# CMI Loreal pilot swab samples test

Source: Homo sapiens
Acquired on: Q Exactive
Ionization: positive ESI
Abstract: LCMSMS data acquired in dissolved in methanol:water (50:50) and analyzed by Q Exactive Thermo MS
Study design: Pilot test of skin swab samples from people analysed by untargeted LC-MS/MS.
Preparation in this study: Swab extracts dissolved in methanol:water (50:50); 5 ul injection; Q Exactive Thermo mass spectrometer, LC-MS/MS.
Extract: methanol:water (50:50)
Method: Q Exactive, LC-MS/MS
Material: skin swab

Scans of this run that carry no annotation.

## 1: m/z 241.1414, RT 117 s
74.097|0.05 / 95.049|0.06 / 99.044|0.07 / 109.065|0.12
153.092|0.04 / 205.123|0.05 / 225.123|0.05 / 232.848|0.05
241.141|1.00

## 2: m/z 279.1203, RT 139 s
64.993|0.01 / 70.932|0.01 / 80.948|0.01 / 84.960|0.01
87.044|0.01 / 88.045|0.01 / 99.044|0.01 / 111.044|0.01
120.081|0.01 / 123.081|0.01 / 129.923|0.01 / 141.091|0.01
149.024|0.01 / 149.886|0.01 / 151.075|0.01 / 204.076|0.02
225.147|0.01 / 243.123|0.01 / 272.206|0.01 / 274.318|0.01
274.911|0.01 / 279.120|1.00

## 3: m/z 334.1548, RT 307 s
105.034|0.10 / 106.037|0.07 / 149.060|1.00 / 150.063|0.95
151.065|0.09

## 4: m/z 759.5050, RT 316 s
76.959|0.05 / 89.060|0.05 / 97.101|0.07 / 110.968|0.05
227.128|0.10 / 291.814|0.05 / 293.341|0.06 / 304.972|0.05
391.246|1.00 / 392.249|0.23 / 467.133|0.05 / 493.483|0.06
508.181|0.05 / 526.779|0.06 / 707.750|0.07

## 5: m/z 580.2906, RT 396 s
105.034|0.48 / 145.065|0.10 / 163.075|1.00 / 164.079|0.12
343.154|0.05 / 383.185|0.10

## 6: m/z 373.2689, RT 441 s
60.040|0.05 / 62.982|0.14 / 90.977|0.10 / 91.890|0.07
109.079|0.05 / 203.021|0.07 / 204.906|0.06 / 336.972|0.07
373.269|1.00

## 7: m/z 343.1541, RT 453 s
71.949|0.04 / 99.076|0.04 / 102.948|0.04 / 104.134|0.04
105.034|0.78 / 106.037|0.05 / 107.967|0.04 / 163.075|1.00
164.079|0.12 / 195.075|0.04 / 223.167|0.04 / 311.323|0.05

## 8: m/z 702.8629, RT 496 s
56.070|0.05 / 90.977|0.49 / 133.145|0.05 / 151.963|0.06
158.964|0.55 / 164.840|0.06 / 226.952|1.00 / 246.817|0.05
259.056|0.05 / 286.067|0.06 / 362.927|0.11 / 426.699|0.06
431.956|0.06 / 464.985|0.06 / 552.318|0.07

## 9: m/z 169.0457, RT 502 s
84.960|0.17 / 86.956|0.07 / 86.964|0.03 / 88.953|0.14
100.024|0.09 / 109.065|0.05 / 118.035|0.48 / 118.967|0.04
119.030|0.04 / 119.036|0.05 / 120.033|0.04 / 123.081|0.04
127.968|0.05 / 128.019|0.25 / 129.020|0.05 / 136.046|0.23
146.030|1.00 / 147.025|0.06 / 147.031|0.12 / 147.945|0.06
148.027|0.07 / 164.040|0.14

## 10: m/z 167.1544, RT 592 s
84.960|1.00 / 102.970|0.15 / 120.081|0.04 / 120.981|0.06
125.986|0.04 / 128.020|0.04 / 143.997|0.05 / 146.030|0.03
167.154|0.21
